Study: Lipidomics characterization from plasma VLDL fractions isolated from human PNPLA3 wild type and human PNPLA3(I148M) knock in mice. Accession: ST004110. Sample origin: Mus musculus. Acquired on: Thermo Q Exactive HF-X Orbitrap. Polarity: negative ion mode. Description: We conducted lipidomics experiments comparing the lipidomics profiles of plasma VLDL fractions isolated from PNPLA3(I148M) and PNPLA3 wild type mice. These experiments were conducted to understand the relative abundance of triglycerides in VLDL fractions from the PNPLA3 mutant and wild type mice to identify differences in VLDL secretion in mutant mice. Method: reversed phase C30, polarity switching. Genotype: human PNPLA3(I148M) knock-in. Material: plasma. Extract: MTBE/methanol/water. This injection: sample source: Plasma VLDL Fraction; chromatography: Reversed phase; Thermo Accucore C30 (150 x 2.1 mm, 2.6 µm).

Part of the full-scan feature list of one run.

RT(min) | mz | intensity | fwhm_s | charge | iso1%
3.36 | 247.7948 | 6.8e4 | 57 | - | -
3.36 | 590.8980 | 6.5e4 | 37 | - | -
3.36 | 248.8294 | 6.4e4 | 17 | - | -
3.36 | 494.8528 | 5.0e4 | 9 | - | -
3.37 | 573.8911 | 4.9e4 | 7 | - | -
3.39 | 572.3852 | 2.0e5 | 8 | - | -
3.39 | 540.9238 | 5.5e4 | 15 | - | -
3.40 | 542.8538 | 6.3e4 | 45 | - | -
3.40 | 490.8588 | 5.6e4 | 21 | - | -
3.40 | 576.8831 | 4.9e4 | 9 | - | -
3.40 | 316.0961 | 4.8e4 | 9 | - | -
3.42 | 248.7309 | 1.2e5 | 11 | - | -
3.42 | 249.2193 | 6.3e4 | 23 | - | -
3.42 | 634.8807 | 6.1e4 | 13 | - | -
3.42 | 239.9029 | 5.4e4 | 19 | - | -
3.43 | 249.0097 | 1.1e5 | 10 | - | -
3.43 | 250.9808 | 7.8e4 | 18 | - | -
3.43 | 348.8591 | 7.7e4 | 13 | - | -
3.43 | 247.1055 | 6.1e4 | 31 | - | -
3.45 | 248.8266 | 7.3e4 | 14 | - | -
3.45 | 226.8008 | 6.2e4 | 93 | - | -
3.45 | 642.8077 | 5.6e4 | 23 | - | -
3.45 | 312.9214 | 5.0e4 | 7 | - | -
3.48 | 244.0552 | 4.8e4 | 7 | - | -
3.49 | 658.8195 | 6.7e4 | 16 | - | -
3.51 | 484.3324 | 6.8e4 | 8 | - | -
3.52 | 588.8357 | 5.1e4 | 17 | - | -
3.52 | 304.9144 | 4.8e4 | 9 | - | -
3.55 | 249.1169 | 6.8e4 | 19 | - | -
3.55 | 242.1766 | 5.5e4 | 35 | - | -
3.55 | 548.8830 | 5.4e4 | 15 | - | -
3.57 | 616.8699 | 6.7e4 | 45 | - | -
3.57 | 247.7947 | 5.4e4 | 7 | - | -
3.58 | 212.9648 | 7.4e4 | 83 | - | -
3.60 | 456.8981 | 8.1e4 | 122 | - | -
3.60 | 250.1602 | 6.8e4 | 80 | - | -
3.60 | 794.9517 | 6.2e4 | 5 | - | -
3.60 | 506.8723 | 5.8e4 | 33 | - | -
3.60 | 272.0510 | 4.8e4 | 10 | - | -
3.61 | 248.9493 | 1.7e5 | 9 | - | -
3.61 | 728.4360 | 7.9e4 | 9 | - | -
3.63 | 262.9896 | 5.8e4 | 31 | - | -
3.64 | 249.0022 | 1.9e5 | 22 | - | -
3.64 | 356.8881 | 6.1e4 | 7 | - | -
3.66 | 505.9033 | 5.5e4 | 14 | - | -
3.66 | 534.8673 | 5.0e4 | 10 | - | -
3.67 | 239.9030 | 5.6e4 | 21 | - | -
3.68 | 572.8224 | 6.4e4 | 7 | - | -
3.68 | 576.8826 | 5.7e4 | 16 | - | -
3.70 | 248.8305 | 6.7e4 | 26 | - | -
3.70 | 272.8989 | 5.8e4 | 19 | - | -
3.70 | 243.0604 | 5.0e4 | 4 | - | -
3.71 | 249.0071 | 2.1e5 | 4 | - | -
3.71 | 248.9446 | 2.1e5 | 4 | - | -
3.71 | 248.9496 | 1.5e5 | 23 | - | -
3.71 | 245.9890 | 6.8e4 | 39 | - | -
3.71 | 584.8412 | 4.8e4 | 11 | - | -
3.73 | 208.0726 | 7.1e4 | 75 | - | -
3.76 | 794.9509 | 6.3e4 | 11 | - | -
3.77 | 486.9521 | 6.4e4 | 70 | - | -
3.79 | 548.8838 | 4.8e4 | 8 | - | -
3.82 | 230.9560 | 8.3e4 | 39 | - | -
3.82 | 438.8081 | 7.4e4 | 38 | - | -
3.82 | 248.8266 | 7.0e4 | 17 | - | -
3.83 | 236.9297 | 1.2e5 | 23 | - | -
3.83 | 624.8592 | 9.3e4 | 39 | - | -
3.83 | 658.8197 | 5.8e4 | 14 | - | -
3.83 | 376.0681 | 5.8e4 | 18 | - | -
3.85 | 362.8760 | 6.0e4 | 5 | - | -
3.85 | 532.9322 | 5.5e4 | 10 | - | -
3.86 | 339.9045 | 2.0e5 | 311 | - | -
3.89 | 249.0018 | 1.9e5 | 10 | - | -
3.89 | 272.8990 | 4.9e4 | 8 | - | -
3.91 | 680.4154 | 1.7e5 | 21 | 1 | 33
3.91 | 588.8353 | 6.7e4 | 16 | - | -
3.92 | 304.9145 | 6.0e4 | 9 | - | -
3.94 | 446.9064 | 6.4e4 | 54 | - | -
3.94 | 480.9610 | 5.9e4 | 33 | - | -
3.94 | 470.9134 | 5.4e4 | 13 | - | -
3.94 | 282.9430 | 4.7e4 | 9 | - | -
3.97 | 514.8939 | 4.7e4 | 8 | - | -
3.98 | 505.9038 | 5.4e4 | 6 | - | -
4.00 | 394.8912 | 7.3e4 | 37 | - | -
4.00 | 638.8131 | 5.0e4 | 10 | - | -
4.01 | 248.7306 | 9.0e4 | 12 | - | -
4.01 | 494.8530 | 6.0e4 | 31 | - | -
4.01 | 316.9610 | 5.0e4 | 9 | - | -
4.03 | 245.9891 | 6.0e4 | 11 | - | -
4.04 | 248.9450 | 2.0e5 | 10 | - | -
4.06 | 600.9200 | 4.8e4 | 17 | - | -
4.07 | 508.8931 | 7.2e4 | 101 | - | -
4.07 | 438.8080 | 5.4e4 | 9 | - | -
4.09 | 221.1540 | 5.5e4 | 10 | - | -
4.09 | 243.0604 | 5.3e4 | 11 | - | -
4.10 | 590.8981 | 5.6e4 | 21 | - | -
4.12 | 371.1193 | 5.3e4 | 12 | - | -
4.13 | 242.1767 | 5.4e4 | 7 | - | -
4.16 | 224.9576 | 1.1e5 | 21 | - | -
4.18 | 248.9418 | 2.1e5 | 16 | - | -
4.18 | 331.9731 | 6.5e4 | 72 | - | -
4.19 | 356.9141 | 6.6e4 | 10 | - | -
4.21 | 229.0377 | 6.9e4 | 12 | - | -
4.22 | 634.8813 | 6.4e4 | 17 | - | -
4.23 | 844.9486 | 9.8e4 | 49 | - | -
4.23 | 204.9567 | 5.8e4 | 7 | - | -
4.23 | 471.9429 | 5.1e4 | 19 | - | -
4.23 | 301.5262 | 4.8e4 | 10 | - | -
4.25 | 522.9101 | 6.0e4 | 6 | - | -
4.26 | 534.9314 | 7.4e4 | 105 | - | -
4.28 | 561.8790 | 6.3e4 | 7 | - | -
4.29 | 224.9600 | 1.2e5 | 12 | - | -
4.29 | 262.9895 | 4.9e4 | 4 | - | -
4.31 | 208.0726 | 7.4e4 | 9 | - | -
4.31 | 249.1188 | 6.9e4 | 59 | - | -
4.31 | 244.0550 | 5.8e4 | 7 | - | -
4.32 | 338.2708 | 2.0e5 | 8 | - | -
4.32 | 249.0405 | 1.9e5 | 5 | - | -
4.32 | 348.8577 | 1.2e5 | 20 | - | -
4.32 | 237.9308 | 8.7e4 | 4 | - | -
4.32 | 239.9029 | 6.8e4 | 20 | - | -
4.32 | 244.1139 | 5.0e4 | 6 | - | -
4.32 | 272.8989 | 4.7e4 | 11 | - | -
4.34 | 584.8408 | 5.8e4 | 10 | - | -
4.34 | 494.8527 | 5.7e4 | 14 | - | -
4.35 | 378.9330 | 1.7e5 | 34 | - | -
4.35 | 638.8127 | 8.1e4 | 12 | - | -
4.35 | 212.9790 | 6.7e4 | 79 | - | -
4.35 | 210.8978 | 4.9e4 | 14 | - | -
4.37 | 652.8287 | 1.1e5 | 10 | - | -
4.37 | 586.8381 | 6.6e4 | 69 | - | -
4.37 | 230.0416 | 4.9e4 | 5 | - | -
4.38 | 359.9029 | 5.7e4 | 47 | - | -
4.40 | 248.7302 | 7.6e4 | 18 | - | -
4.40 | 460.8924 | 7.2e4 | 6 | - | -
4.40 | 247.7949 | 5.7e4 | 24 | - | -
4.40 | 204.9565 | 5.0e4 | 21 | - | -
4.41 | 242.1766 | 6.5e4 | 20 | - | -
4.43 | 490.8588 | 6.7e4 | 51 | - | -
4.43 | 394.8913 | 5.9e4 | 14 | - | -
4.43 | 634.8814 | 5.8e4 | 11 | - | -
4.44 | 248.8306 | 7.0e4 | 27 | - | -
4.44 | 272.0508 | 5.9e4 | 12 | - | -
4.44 | 346.9969 | 5.1e4 | 5 | - | -
4.46 | 472.9109 | 6.0e4 | 7 | - | -
4.47 | 249.0076 | 1.8e5 | 16 | - | -
4.52 | 249.1173 | 6.2e4 | 17 | - | -
4.53 | 235.9192 | 6.5e4 | 100 | - | -
4.55 | 248.9496 | 1.5e5 | 11 | - | -
4.55 | 658.8199 | 7.4e4 | 24 | - | -
4.58 | 326.2706 | 1.1e5 | 8 | - | -
4.58 | 229.0081 | 6.7e4 | 71 | - | -
4.58 | 540.9236 | 6.3e4 | 23 | - | -
4.59 | 794.9520 | 6.1e4 | 18 | - | -
4.59 | 357.0907 | 4.8e4 | 5 | - | -
4.59 | 301.5243 | 4.7e4 | 13 | - | -
4.61 | 249.0015 | 1.7e5 | 12 | - | -
4.61 | 243.0605 | 5.5e4 | 13 | - | -
4.64 | 460.8916 | 6.0e4 | 4 | - | -
4.64 | 638.8140 | 4.7e4 | 6 | - | -
4.65 | 548.8828 | 6.4e4 | 14 | - | -
4.65 | 494.8530 | 5.2e4 | 10 | - | -
4.67 | 534.8667 | 6.9e4 | 16 | - | -
4.67 | 262.9895 | 5.4e4 | 19 | - | -
4.67 | 481.9238 | 5.3e4 | 27 | - | -
4.68 | 380.9312 | 9.0e4 | 206 | - | -
4.68 | 586.8381 | 6.9e4 | 12 | - | -
4.68 | 584.8408 | 6.6e4 | 5 | - | -
4.70 | 224.9572 | 1.1e5 | 29 | - | -
4.70 | 532.9317 | 5.9e4 | 8 | - | -
4.70 | 230.0417 | 4.7e4 | 10 | - | -
4.70 | 666.8457 | 4.6e4 | 5 | - | -
4.71 | 362.8761 | 1.9e5 | 8 | - | -
4.71 | 371.9014 | 1.5e5 | 4 | - | -
4.71 | 285.9092 | 1.4e5 | 6 | - | -
4.71 | 226.9657 | 1.0e5 | 19 | - | -
4.71 | 590.8979 | 6.8e4 | 41 | - | -
4.71 | 227.0282 | 6.4e4 | 13 | - | -
4.72 | 392.8201 | 1.8e5 | 5 | - | -
4.72 | 227.9067 | 1.7e5 | 5 | - | -
4.72 | 311.1692 | 1.6e5 | 7 | - | -
4.72 | 357.9047 | 1.5e5 | 22 | - | -
4.72 | 214.8792 | 1.4e5 | 4 | - | -
4.72 | 426.8865 | 1.4e5 | 14 | - | -
4.72 | 242.1766 | 1.1e5 | 7 | - | -
4.72 | 390.8220 | 1.0e5 | 59 | - | -
4.72 | 239.9030 | 9.7e4 | 8 | - | -
4.72 | 224.8952 | 9.5e4 | 6 | - | -
4.72 | 230.9561 | 8.8e4 | 27 | - | -
4.72 | 438.8077 | 6.3e4 | 15 | - | -
4.74 | 248.8296 | 7.9e4 | 27 | - | -
4.75 | 244.0555 | 6.7e4 | 45 | - | -
4.78 | 331.9733 | 5.2e4 | 5 | - | -
4.80 | 224.9601 | 9.5e4 | 7 | - | -
4.80 | 486.9524 | 7.5e4 | 39 | - | -
4.80 | 638.8126 | 7.0e4 | 6 | - | -
4.80 | 446.9064 | 6.7e4 | 12 | - | -
4.81 | 251.0918 | 5.3e4 | 7 | - | -
4.84 | 584.8412 | 6.0e4 | 7 | - | -
4.84 | 394.8911 | 5.5e4 | 10 | - | -
4.86 | 522.9102 | 8.9e4 | 65 | - | -
